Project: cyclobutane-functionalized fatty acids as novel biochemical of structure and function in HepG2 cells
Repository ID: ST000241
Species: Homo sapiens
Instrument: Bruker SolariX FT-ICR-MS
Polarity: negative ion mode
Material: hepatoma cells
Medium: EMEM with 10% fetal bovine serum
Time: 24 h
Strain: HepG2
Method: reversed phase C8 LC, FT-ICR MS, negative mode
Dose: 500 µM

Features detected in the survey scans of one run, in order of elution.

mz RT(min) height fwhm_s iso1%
870.634 28.14 1.2e5 6 -
716.506 28.14 1.1e5 15 -
981.097 28.16 1.2e5 25 -
759.555 28.17 1.2e5 9 -
973.732 28.19 1.3e5 10 -
973.822 28.19 1.2e5 10 -
316.614 28.19 8.3e4 8 -
776.507 28.20 1.3e5 6 -
948.808 28.22 1.3e5 4 -
938.737 28.22 8.5e4 6 -
1025.803 28.23 1.3e5 19 87
473.908 28.23 1.1e5 23 -
947.819 28.25 1.2e5 7 -
1003.815 28.26 9.7e4 12 -
987.790 28.34 1.1e5 10 -
904.697 28.35 1.5e5 10 -
443.878 28.38 1.2e5 16 -
296.593 28.38 8.1e4 11 -
444.380 28.47 7.4e4 12 -
888.661 28.49 8.8e4 6 -
981.097 28.52 1.1e5 16 -
904.697 28.53 1.3e5 24 -
804.557 28.58 1.7e5 19 -
325.289 28.58 8.5e4 5 -
919.733 28.59 1.6e5 18 -
927.738 28.59 1.4e5 14 -
316.617 28.59 5.1e4 4 -
748.550 28.61 1.5e5 19 -
991.783 28.62 8.8e4 5 -
744.537 28.64 1.7e5 22 -
1270.992 28.65 1.8e5 15 -
258.858 28.65 8.7e4 20 -
849.695 28.67 1.7e5 8 -
1268.980 28.67 1.3e5 13 -
805.559 28.67 1.2e5 11 -
1145.778 28.68 1.6e5 16 -
743.525 28.68 1.0e5 11 -
887.685 28.68 9.7e4 6 -
742.521 28.70 1.2e5 23 -
954.756 28.70 7.7e4 5 -
971.763 28.71 1.1e5 12 -
1269.987 28.73 1.5e5 22 -
1146.780 28.73 9.1e4 7 -
857.651 28.74 1.3e5 18 -
987.756 28.74 7.5e4 8 -
978.807 28.76 1.3e5 19 -
915.737 28.76 9.6e4 10 -
877.678 28.76 8.2e4 6 -
719.526 28.77 1.6e5 25 -
716.507 28.77 1.0e5 10 -
1015.783 28.79 1.1e5 16 -
776.543 28.79 1.0e5 21 -
1029.835 28.82 1.4e5 26 -
1016.787 28.83 8.9e4 6 -
1302.039 28.86 1.3e5 18 -
851.711 28.97 1.3e5 10 -
955.768 28.98 1.1e5 9 -
804.557 29.00 1.0e5 14 -
459.196 29.03 7.6e4 9 -
989.769 29.04 1.7e5 41 -
768.536 29.04 1.1e5 22 -
1327.049 29.06 1.6e5 31 -
975.793 29.07 9.5e4 5 -
744.537 29.10 1.2e5 6 -
822.579 29.11 9.5e4 11 -
974.778 29.11 9.0e4 12 -
1031.850 29.14 1.3e5 19 -
921.750 29.14 1.1e5 9 -
776.543 29.14 8.2e4 6 -
958.786 29.16 1.0e5 8 -
743.525 29.20 9.6e4 6 -
669.057 29.20 7.5e4 10 -
1251.981 29.22 1.6e5 13 -
957.782 29.22 1.5e5 10 -
744.537 29.28 1.4e5 73 -
1173.941 29.29 1.3e5 17 -
267.530 29.31 5.6e4 7 -
716.508 29.37 8.4e4 6 -
1015.783 29.38 1.2e5 21 -
804.557 29.40 1.5e5 13 -
1203.970 29.41 9.9e4 7 -
768.536 29.43 1.3e5 13 -
1233.011 29.49 1.1e5 19 -
258.858 29.56 9.6e4 499 -
805.558 29.56 9.1e4 8 -
767.523 29.58 7.6e4 8 -
804.557 29.61 1.4e5 25 -
1047.860 29.62 1.6e5 10 -
742.521 29.65 1.6e5 58 -
904.698 29.68 1.0e5 17 -
988.758 29.68 9.6e4 11 -
772.568 29.68 9.3e4 5 -
830.570 29.68 8.9e4 8 -
716.507 29.74 1.2e5 14 -
987.755 29.74 1.1e5 9 -
748.550 29.77 1.5e5 32 -
858.653 29.79 8.9e4 12 -
1004.609 29.80 1.2e5 15 97
947.762 29.88 1.8e5 21 -
743.524 29.88 7.8e4 12 -
989.770 29.92 1.5e5 47 -
981.097 29.92 9.3e4 6 -
768.536 29.94 1.6e5 17 -
990.775 29.97 1.1e5 4 -
749.564 29.98 1.2e5 10 -
987.754 29.98 1.1e5 11 -
948.765 30.00 1.0e5 6 -
804.542 30.03 1.2e5 5 -
819.528 30.03 7.9e4 10 -
767.525 30.07 6.4e4 8 -
716.507 30.09 1.1e5 7 -
793.515 30.15 1.1e5 12 -
742.522 30.16 1.5e5 20 -
1211.989 30.22 1.1e5 13 -
805.559 30.25 9.8e4 9 -
827.082 30.36 1.6e5 63 -
749.563 30.36 1.1e5 20 -
748.551 30.45 1.5e5 23 -
858.655 30.46 1.1e5 13 -
991.785 30.50 8.1e4 9 -
987.754 30.55 1.4e5 13 -
989.769 30.55 1.3e5 15 -
819.528 30.59 9.7e4 14 -
804.542 30.61 1.3e5 18 -
806.571 30.61 1.1e5 8 -
766.520 30.65 1.2e5 12 -
1057.793 30.67 1.3e5 8 -
749.564 30.70 1.2e5 35 -
794.518 30.74 7.4e4 13 -
805.561 30.76 8.3e4 9 -
798.581 30.79 1.0e5 20 -
671.067 30.82 1.4e5 127 -
766.520 30.83 1.1e5 4 -
854.567 30.86 1.5e5 21 -
719.526 30.86 8.9e4 9 -
987.753 30.92 1.3e5 17 -
852.551 30.95 9.6e4 8 -
981.097 30.97 9.3e4 12 -
768.537 31.01 1.1e5 10 -
459.196 31.03 9.6e4 35 -
776.544 31.06 1.3e5 108 -
830.571 31.07 8.5e4 9 -
748.551 31.10 1.3e5 44 -
844.510 31.10 8.6e4 8 -
1015.783 31.19 7.7e4 5 -
746.552 31.24 8.0e4 9 -
989.770 31.30 1.4e5 36 -
804.558 31.34 1.4e5 12 -
749.564 31.42 1.0e5 17 -
766.521 31.49 1.1e5 13 -
830.569 31.54 8.3e4 6 -
742.522 31.57 8.2e4 9 -
719.527 31.60 7.1e4 6 -
459.196 31.63 1.0e5 12 -
855.570 31.66 1.0e5 13 -
806.570 31.73 1.1e5 9 -
804.557 31.79 1.6e5 24 -
267.530 31.88 6.1e4 6 -
776.544 31.89 1.2e5 5 -
858.654 31.92 8.6e4 11 -
749.564 31.95 1.2e5 31 -
802.559 31.95 8.0e4 6 -
806.570 31.98 1.0e5 10 -
804.542 32.06 1.3e5 15 -
459.196 32.06 1.1e5 22 -
819.528 32.07 1.0e5 17 -
981.097 32.07 9.9e4 10 -
987.757 32.07 8.6e4 6 -
1163.704 32.21 1.2e5 5 -
749.563 32.21 1.0e5 5 -
748.551 32.22 9.5e4 19 -
844.507 32.27 9.3e4 8 -
267.530 32.28 6.5e4 9 -
806.570 32.30 1.1e5 11 -
804.558 32.31 1.7e5 27 -
830.555 32.37 7.2e4 7 -
749.563 32.40 9.2e4 9 -
819.529 32.42 1.1e5 14 -
766.520 32.52 1.1e5 11 -
981.097 32.57 1.1e5 19 -
802.559 32.69 9.0e4 10 -
804.543 32.70 1.1e5 14 -
844.509 32.72 9.2e4 18 -
651.159 32.74 6.5e4 6 -
749.563 32.83 1.0e5 17 -
776.543 32.85 1.1e5 10 -
805.560 32.85 1.1e5 7 -
804.543 32.95 1.0e5 8 -
459.196 32.98 1.1e5 15 -
766.520 33.01 1.0e5 10 -
830.558 33.10 9.9e4 8 -
742.521 33.16 1.1e5 11 -
844.510 33.18 1.1e5 21 -
806.571 33.19 1.0e5 8 -
776.506 33.19 1.0e5 8 -
776.543 33.33 9.1e4 7 -
819.528 33.34 1.3e5 54 -
855.572 33.34 1.1e5 13 -
749.563 33.34 8.2e4 8 -
748.551 33.39 8.6e4 11 -
981.097 33.45 9.3e4 11 -
804.558 33.46 1.6e5 33 -
776.507 33.49 9.4e4 7 -
459.196 33.52 7.2e4 8 -
776.543 33.55 9.9e4 11 -
858.654 33.55 9.2e4 8 -
804.543 33.57 1.3e5 28 -
669.056 33.60 8.0e4 5 -
982.098 33.73 8.9e4 14 -
858.655 33.75 1.1e5 6 -
844.509 33.75 1.0e5 13 -
267.530 33.76 5.6e4 4 -
776.543 33.79 9.2e4 8 -
742.521 33.89 1.2e5 8 -
981.098 33.91 1.3e5 13 -
459.196 33.92 9.9e4 13 -
804.557 33.94 1.4e5 5 -
794.518 33.95 1.3e5 6 -
718.523 33.97 9.0e4 9 -
749.564 34.01 1.3e5 36 -
806.571 34.09 1.7e5 10 -
844.509 34.13 1.2e5 7 -
742.521 34.16 1.1e5 24 -
767.501 34.16 7.7e4 6 -
776.507 34.18 1.2e5 8 -
792.520 34.19 1.0e5 30 -
766.497 34.19 8.8e4 10 -
459.196 34.22 1.1e5 29 -
981.096 34.24 1.2e5 25 -
718.523 34.36 1.2e5 34 -
804.558 34.42 1.2e5 10 -
794.517 34.46 8.8e4 11 -
844.509 34.49 1.7e5 21 -
804.543 34.52 1.4e5 26 -
855.571 34.54 1.5e5 47 -
749.563 34.55 1.2e5 54 -
819.528 34.60 1.5e5 104 -
805.559 34.63 8.8e4 5 -
223.036 34.64 6.2e4 9 -
792.520 34.72 1.2e5 13 -
806.571 34.76 9.6e4 5 -
858.654 34.77 1.2e5 32 -
766.520 34.86 1.1e5 26 -
750.567 34.86 8.6e4 9 -
870.524 34.88 9.6e4 6 -
844.509 34.92 1.1e5 11 -
794.519 34.94 8.0e4 15 -
806.571 35.06 1.2e5 14 -
267.530 35.10 7.2e4 11 -
804.543 35.18 1.5e5 47 -
742.523 35.18 8.4e4 11 -
718.522 35.21 9.7e4 24 -
804.557 35.25 1.4e5 24 -
830.557 35.30 9.6e4 9 -
767.500 35.33 7.8e4 8 -
718.523 35.40 9.3e4 11 -
776.543 35.42 1.1e5 13 -
459.196 35.48 9.3e4 24 -
858.654 35.63 1.1e5 13 -
830.559 35.66 9.6e4 22 -
718.523 35.75 1.1e5 13 -
742.521 35.78 7.5e4 7 -
855.571 35.82 1.2e5 25 -
804.543 35.82 1.1e5 15 -
223.036 35.86 6.7e4 27 -
805.560 35.88 9.6e4 11 -
830.557 35.89 9.4e4 13 -
870.523 35.94 7.1e4 6 -
742.522 35.97 1.1e5 9 -
844.510 36.00 1.4e5 37 -
819.528 36.03 1.6e5 47 -
804.542 36.04 1.2e5 15 -
718.523 36.07 7.5e4 10 -
981.097 36.13 1.2e5 87 -
716.506 36.16 7.3e4 7 -
792.520 36.19 1.5e5 111 -
749.564 36.19 1.4e5 13 -
776.543 36.19 1.0e5 6 -
1068.782 36.22 1.1e5 12 -
804.558 36.28 1.4e5 23 -
718.522 36.30 9.7e4 17 -
459.196 36.48 1.0e5 10 -
749.563 36.52 1.1e5 27 -
766.520 36.58 1.1e5 10 -
844.509 36.60 1.3e5 39 -
804.558 36.66 1.2e5 25 -
267.530 36.67 6.1e4 7 -
981.098 36.69 1.2e5 13 -
459.196 36.72 1.0e5 16 -
223.036 36.76 7.4e4 6 -
718.523 36.78 8.3e4 4 -
857.651 36.84 1.6e5 64 -
776.543 36.85 9.0e4 7 -
858.654 36.88 1.2e5 9 -
819.528 36.94 1.3e5 49 -
845.543 36.94 8.3e4 6 -
459.196 36.97 9.0e4 22 -
669.057 36.99 7.9e4 6 -
830.558 37.09 1.1e5 14 -
223.036 37.12 6.1e4 16 -
804.543 37.18 1.2e5 39 -
858.653 37.18 1.0e5 13 -
819.528 37.24 1.2e5 8 -
845.542 37.28 1.2e5 13 -
981.097 37.31 1.3e5 7 -
459.196 37.40 8.8e4 4 -
749.563 37.43 1.5e5 15 -
793.527 37.48 1.1e5 17 -
845.542 37.49 7.5e4 7 -
804.558 37.51 1.6e5 14 -
793.512 37.51 1.2e5 26 -
870.523 37.52 7.8e4 5 -
819.528 37.54 1.2e5 32 -
844.509 37.58 1.5e5 61 -
807.574 37.64 9.9e4 8 -
804.542 37.66 1.1e5 14 -
776.543 37.67 8.0e4 7 -
870.524 37.73 1.3e5 10 -
649.924 37.73 8.4e4 8 -
1448.896 37.76 1.1e5 13 -
981.097 37.81 1.2e5 23 -
776.507 37.82 8.1e4 6 -
804.558 37.84 1.4e5 9 -
258.858 37.85 7.3e4 54 -
793.513 37.87 1.2e5 7 -
832.584 37.88 1.1e5 9 -
747.548 37.90 8.7e4 5 -
981.096 37.93 1.3e5 6 -
1395.866 37.97 1.6e5 18 -
1422.884 38.02 1.4e5 46 -
747.548 38.05 1.1e5 12 -
858.654 38.08 1.1e5 8 -
802.516 38.09 8.2e4 7 -
804.542 38.14 1.1e5 15 -
793.513 38.15 9.4e4 9 -
223.036 38.17 5.9e4 19 -
832.583 38.18 1.1e5 12 -
804.557 38.21 1.0e5 12 -
1396.870 38.26 1.6e5 27 -
1421.882 38.27 1.6e5 73 -
749.563 38.29 1.1e5 38 -
830.557 38.29 1.0e5 12 -
267.530 38.32 5.9e4 7 -
819.528 38.39 1.1e5 9 -
1395.867 38.42 1.5e5 53 -
223.036 38.48 5.9e4 6 -
766.521 38.50 1.1e5 15 -
804.543 38.53 1.1e5 26 -
258.858 38.53 5.4e4 7 -
832.584 38.56 1.2e5 13 -
870.523 38.57 1.1e5 26 -
981.097 38.57 9.7e4 4 -
1396.870 38.62 1.7e5 18 -
819.529 38.68 1.3e5 17 -
804.558 38.72 1.0e5 13 -
793.514 38.80 1.1e5 17 -
716.506 38.81 8.7e4 10 -
1421.879 38.83 1.3e5 16 -
1369.856 38.89 1.6e5 35 -
981.098 38.90 1.0e5 9 -
747.547 38.90 9.2e4 13 -
870.523 38.92 1.4e5 41 -
830.557 38.92 9.4e4 10 -
793.525 39.02 7.4e4 6 -
1369.853 39.04 1.7e5 15 -
858.654 39.10 1.1e5 12 -
1370.858 39.13 1.3e5 10 -
981.098 39.16 1.3e5 15 -
766.521 39.16 1.0e5 15 -
459.196 39.20 8.5e4 6 -
747.547 39.22 1.0e5 7 -
807.574 39.24 1.1e5 34 -
819.529 39.24 1.0e5 10 -
793.524 39.29 1.2e5 9 -
742.521 39.30 9.0e4 9 -
669.085 39.30 6.7e4 7 -
832.585 39.32 1.3e5 30 -
896.537 39.32 8.6e4 7 -
804.558 39.35 1.1e5 11 -
749.564 39.36 1.5e5 66 -
747.548 39.38 9.7e4 5 -
1369.855 39.41 1.1e5 6 -
830.558 39.51 1.0e5 12 -
1370.856 39.51 9.8e4 5 -
459.196 39.54 1.2e5 23 -
1424.895 39.59 1.2e5 8 -
804.542 39.65 1.3e5 36 -
1397.878 39.65 1.0e5 9 -
749.563 39.66 1.3e5 12 -
1450.909 39.66 1.3e5 4 -
793.521 39.68 1.2e5 57 -
896.538 39.68 8.9e4 5 -
747.547 39.69 1.2e5 9 -
258.858 39.74 6.5e4 23 -
830.559 39.75 1.2e5 43 -
1425.903 39.81 1.0e5 9 -
804.557 39.87 1.5e5 11 -
778.531 39.90 1.6e5 89 -
832.584 39.90 1.4e5 10 -
981.098 39.95 1.2e5 7 -
